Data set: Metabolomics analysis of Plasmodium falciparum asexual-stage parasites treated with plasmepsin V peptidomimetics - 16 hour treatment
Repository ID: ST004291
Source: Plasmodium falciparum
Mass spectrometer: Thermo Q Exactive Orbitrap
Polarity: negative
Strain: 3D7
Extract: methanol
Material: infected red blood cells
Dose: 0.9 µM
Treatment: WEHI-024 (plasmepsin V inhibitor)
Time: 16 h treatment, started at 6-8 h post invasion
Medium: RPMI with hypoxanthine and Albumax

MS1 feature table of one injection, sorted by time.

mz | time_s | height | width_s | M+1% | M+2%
257.176 | 279 | 1.2e5 | 4 | - | -
619.295 | 279 | 1.2e5 | 4 | - | -
169.087 | 279 | 1.2e5 | 5 | - | -
199.098 | 279 | 1.2e5 | 4 | - | -
175.098 | 279 | 1.1e5 | 5 | - | -
345.109 | 279 | 1.1e5 | 6 | - | -
226.072 | 279 | 5.3e4 | 6 | - | -
389.136 | 279 | 2.5e5 | 4 | - | -
152.535 | 279 | 2.5e5 | 4 | - | -
557.293 | 279 | 2.3e5 | 5 | - | -
227.129 | 279 | 2.1e5 | 4 | - | -
173.082 | 279 | 2.0e5 | 6 | - | -
171.066 | 279 | 1.9e5 | 4 | - | -
226.108 | 279 | 1.8e5 | 4 | - | -
203.093 | 279 | 1.8e5 | 4 | - | -
639.343 | 279 | 1.8e5 | 5 | - | -
185.082 | 279 | 1.7e5 | 5 | - | -
201.077 | 279 | 1.7e5 | 3 | - | -
259.119 | 279 | 1.5e5 | 6 | - | -
143.071 | 279 | 1.5e5 | 4 | - | -
217.108 | 279 | 1.4e5 | 5 | - | -
338.245 | 279 | 1.4e5 | 5 | - | -
380.257 | 279 | 1.3e5 | 4 | - | -
579.275 | 279 | 1.2e5 | 5 | - | -
159.066 | 279 | 1.1e5 | 5 | - | -
187.061 | 279 | 6.2e4 | 7 | - | -
510.187 | 279 | 5.9e4 | 6 | - | -
229.072 | 279 | 5.7e4 | 8 | - | -
212.075 | 279 | 5.2e4 | 8 | - | -
242.067 | 279 | 4.8e4 | 6 | - | -
170.082 | 280 | 2.0e5 | 7 | - | -
261.137 | 280 | 1.5e5 | 8 | - | -
157.051 | 280 | 1.3e5 | 6 | - | -
215.092 | 280 | 1.2e5 | 6 | - | -
172.098 | 280 | 1.2e5 | 3 | - | -
224.166 | 281 | 2.2e5 | 12 | - | -
219.088 | 281 | 7.8e4 | 6 | - | -
123.971 | 282 | 2.2e5 | 106 | - | -
122.977 | 282 | 1.0e5 | 5 | - | -
143.035 | 282 | 9.4e4 | 9 | - | -
100.978 | 282 | 5.7e4 | 4 | - | -
188.967 | 283 | 1.6e5 | 13 | - | -
188.908 | 283 | 1.3e5 | 7 | - | -
122.982 | 283 | 1.0e5 | 12 | - | -
122.951 | 283 | 1.0e5 | 17 | - | -
100.996 | 283 | 8.4e4 | 14 | - | -
290.030 | 283 | 7.7e4 | 12 | - | -
740.523 | 284 | 2.0e5 | 21 | - | -
695.511 | 284 | 1.4e5 | 9 | - | -
368.885 | 284 | 1.1e5 | 8 | - | -
714.509 | 285 | 2.1e5 | 21 | - | -
122.958 | 285 | 1.1e5 | 11 | - | -
141.982 | 285 | 1.1e5 | 20 | - | -
826.732 | 285 | 7.1e4 | 7 | - | -
313.918 | 287 | 2.2e5 | 69 | - | -
228.908 | 287 | 1.6e5 | 24 | - | -
101.989 | 287 | 1.3e5 | 14 | - | -
100.979 | 287 | 9.2e4 | 18 | - | -
652.789 | 287 | 8.3e4 | 7 | - | -
791.745 | 288 | 1.5e5 | 7 | - | -
146.980 | 288 | 9.8e4 | 16 | - | -
125.900 | 289 | 1.0e5 | 14 | - | -
268.117 | 289 | 9.4e4 | 30 | - | -
822.498 | 289 | 6.8e4 | 9 | - | -
760.754 | 290 | 8.5e4 | 11 | - | -
100.992 | 290 | 8.3e4 | 21 | - | -
297.124 | 290 | 5.3e4 | 20 | - | -
359.125 | 292 | 2.5e5 | 12 | 12 | -
124.972 | 292 | 1.6e5 | 69 | - | -
179.059 | 292 | 1.2e5 | 8 | - | -
185.971 | 293 | 2.8e5 | 74 | - | -
169.098 | 293 | 2.2e5 | 45 | - | -
296.908 | 293 | 2.2e5 | 113 | - | -
142.982 | 293 | 7.5e4 | 7 | - | -
847.593 | 293 | 7.0e4 | 12 | - | -
462.868 | 293 | 2.8e5 | 158 | - | -
377.136 | 293 | 7.2e4 | 8 | - | -
694.807 | 293 | 5.2e4 | 16 | - | -
336.899 | 294 | 2.9e5 | 135 | - | -
123.902 | 294 | 2.2e5 | 44 | - | -
325.904 | 294 | 7.6e4 | 8 | - | -
202.953 | 294 | 6.0e4 | 12 | - | -
102.990 | 295 | 1.3e5 | 17 | - | -
601.805 | 297 | 1.2e5 | 7 | - | -
188.906 | 297 | 1.0e5 | 4 | - | -
171.139 | 297 | 7.4e4 | 6 | - | -
674.646 | 297 | 7.2e4 | 11 | - | -
613.301 | 297 | 6.1e4 | 16 | - | -
250.037 | 300 | 9.2e4 | 24 | - | -
515.851 | 301 | 1.0e5 | 6 | - | -
269.928 | 301 | 7.1e4 | 8 | - | -
122.958 | 302 | 1.2e5 | 17 | - | -
970.688 | 302 | 1.1e5 | 8 | - | -
188.916 | 302 | 1.1e5 | 9 | - | -
303.909 | 303 | 1.0e5 | 5 | - | -
673.483 | 303 | 6.7e4 | 15 | - | -
91.638 | 303 | 4.7e4 | 10 | - | -
188.957 | 304 | 1.8e5 | 138 | - | -
312.011 | 304 | 9.1e4 | 9 | - | -
614.802 | 304 | 7.3e4 | 29 | - | -
789.407 | 305 | 1.1e5 | 7 | - | -
813.734 | 305 | 5.6e4 | 6 | - | -
719.765 | 306 | 7.5e4 | 9 | - | -
886.728 | 306 | 6.8e4 | 14 | - | -
186.972 | 307 | 1.5e5 | 54 | - | -
707.772 | 307 | 8.0e4 | 9 | - | -
294.938 | 307 | 7.9e4 | 38 | - | -
273.925 | 308 | 9.5e4 | 36 | - | -
122.977 | 309 | 1.1e5 | 25 | - | -
122.951 | 309 | 1.1e5 | 8 | - | -
100.973 | 309 | 9.7e4 | 12 | - | -
171.067 | 309 | 5.6e4 | 15 | - | -
666.281 | 310 | 7.3e4 | 8 | - | -
290.029 | 310 | 6.6e4 | 28 | - | -
557.843 | 310 | 5.4e4 | 12 | - | -
167.961 | 311 | 1.7e5 | 105 | - | -
168.962 | 311 | 1.1e5 | 20 | - | -
164.964 | 311 | 8.0e4 | 14 | - | -
833.747 | 311 | 5.5e4 | 9 | - | -
274.926 | 311 | 6.9e4 | 13 | - | -
719.265 | 311 | 6.4e4 | 6 | - | -
206.047 | 312 | 1.2e5 | 19 | - | -
621.816 | 312 | 1.1e5 | 28 | - | -
163.963 | 312 | 8.0e4 | 5 | - | -
792.247 | 312 | 6.7e4 | 6 | - | -
188.922 | 313 | 1.9e5 | 131 | - | -
228.908 | 313 | 1.5e5 | 41 | - | -
122.985 | 313 | 1.4e5 | 8 | - | -
100.997 | 313 | 1.2e5 | 8 | - | -
122.958 | 313 | 1.2e5 | 13 | - | -
950.690 | 314 | 1.1e5 | 10 | - | -
208.954 | 315 | 1.8e5 | 109 | - | -
537.832 | 315 | 1.5e5 | 12 | - | -
377.983 | 315 | 7.2e4 | 28 | - | -
228.913 | 316 | 1.1e5 | 6 | - | -
686.282 | 316 | 7.2e4 | 11 | - | -
142.982 | 316 | 7.0e4 | 18 | - | -
705.798 | 316 | 6.6e4 | 8 | - | -
162.967 | 317 | 8.7e4 | 15 | - | -
441.864 | 318 | 1.4e5 | 137 | - | -
727.783 | 318 | 6.6e4 | 13 | - | -
833.518 | 318 | 6.0e4 | 12 | - | -
188.916 | 319 | 1.0e5 | 36 | - | -
228.901 | 319 | 9.4e4 | 17 | - | -
402.872 | 320 | 2.2e5 | 174 | - | -
314.918 | 320 | 1.1e5 | 76 | - | -
723.513 | 320 | 6.6e4 | 6 | - | -
188.911 | 321 | 2.2e5 | 11 | - | -
101.989 | 321 | 1.6e5 | 42 | - | -
188.963 | 321 | 1.4e5 | 14 | - | -
100.974 | 321 | 1.0e5 | 5 | - | -
184.938 | 321 | 6.7e4 | 20 | - | -
441.891 | 321 | 6.3e4 | 24 | - | -
228.889 | 322 | 1.1e5 | 20 | - | -
122.980 | 322 | 9.6e4 | 8 | - | -
122.951 | 322 | 8.3e4 | 6 | - | -
1003.669 | 322 | 6.8e4 | 11 | - | -
508.836 | 323 | 7.7e4 | 8 | - | -
228.894 | 324 | 1.6e5 | 10 | - | -
122.952 | 324 | 1.4e5 | 11 | - | -
122.000 | 326 | 8.8e4 | 7 | - | -
648.119 | 326 | 7.6e4 | 10 | - | -
557.843 | 326 | 6.8e4 | 12 | - | -
931.697 | 327 | 1.1e5 | 13 | - | -
122.986 | 327 | 1.1e5 | 7 | - | -
100.999 | 327 | 8.1e4 | 10 | - | -
822.755 | 329 | 6.8e4 | 8 | - | -
764.516 | 329 | 5.2e4 | 18 | - | -
94.981 | 330 | 2.3e5 | 17 | - | -
694.807 | 330 | 1.1e5 | 5 | - | -
765.577 | 330 | 6.8e4 | 11 | - | -
792.244 | 330 | 5.7e4 | 12 | - | -
749.765 | 330 | 1.0e5 | 16 | - | -
100.979 | 330 | 8.8e4 | 8 | - | -
325.904 | 330 | 6.5e4 | 12 | - | -
206.983 | 331 | 8.1e4 | 8 | - | -
758.777 | 331 | 6.0e4 | 6 | - | -
873.382 | 332 | 7.2e4 | 15 | - | -
100.974 | 333 | 1.2e5 | 5 | - | -
950.692 | 333 | 1.0e5 | 12 | - | -
100.992 | 333 | 8.1e4 | 10 | - | -
886.729 | 333 | 6.8e4 | 15 | - | -
621.817 | 334 | 1.5e5 | 17 | - | -
813.736 | 334 | 1.0e5 | 7 | - | -
775.551 | 334 | 6.0e4 | 11 | - | -
716.790 | 335 | 1.2e5 | 6 | - | -
101.989 | 336 | 1.4e5 | 48 | - | -
663.807 | 336 | 9.3e4 | 14 | - | -
284.268 | 336 | 8.7e4 | 6 | - | -
142.982 | 336 | 7.2e4 | 10 | - | -
772.247 | 336 | 6.5e4 | 7 | - | -
845.643 | 336 | 5.9e4 | 24 | - | -
188.906 | 337 | 2.3e5 | 4 | - | -
122.983 | 337 | 2.2e5 | 4 | - | -
228.970 | 337 | 2.1e5 | 4 | - | -
100.997 | 337 | 1.7e5 | 4 | - | -
228.887 | 337 | 1.6e5 | 4 | - | -
100.972 | 337 | 1.4e5 | 4 | - | -
707.772 | 337 | 1.3e5 | 5 | - | -
122.958 | 337 | 1.2e5 | 22 | - | -
